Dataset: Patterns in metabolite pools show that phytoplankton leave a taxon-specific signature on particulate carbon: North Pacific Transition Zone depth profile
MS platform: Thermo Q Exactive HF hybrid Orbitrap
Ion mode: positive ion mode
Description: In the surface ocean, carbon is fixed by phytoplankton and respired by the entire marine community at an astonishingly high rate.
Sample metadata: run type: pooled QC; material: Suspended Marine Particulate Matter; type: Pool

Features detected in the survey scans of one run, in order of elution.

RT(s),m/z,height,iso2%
144,323.175,6.5e4,-
144,182.093,6.3e4,-
144,90.056,5.7e4,-
144,256.059,5.7e4,-
144,299.160,5.2e4,-
144,199.144,5.1e4,-
144,166.050,4.9e4,-
144,130.134,4.7e4,-
144,123.067,3.8e4,-
145,69.045,2.2e5,-
145,550.709,1.7e5,-
145,446.169,1.5e5,-
145,195.088,6.7e4,-
145,445.667,6.6e4,-
145,176.118,6.2e4,-
145,180.045,5.4e4,-
145,165.071,5.0e4,-
145,467.147,4.3e4,-
145,97.992,3.9e4,-
145,120.066,3.5e4,-
145,214.127,4.7e4,-
145,95.044,3.9e4,-
146,261.160,5.9e4,-
146,71.061,5.0e4,-
146,461.139,4.8e4,-
146,161.096,4.3e4,-
146,249.185,4.1e4,-
146,354.051,3.9e4,-
146,578.274,3.8e4,-
146,382.201,3.4e4,-
147,116.119,1.5e5,-
147,656.754,4.5e4,-
147,302.139,4.1e4,-
148,447.160,7.4e4,-
148,275.143,5.6e4,-
148,117.103,4.5e4,-
148,100.051,4.1e4,-
148,131.163,4.1e4,-
148,104.107,3.9e4,-
149,270.134,5.8e4,-
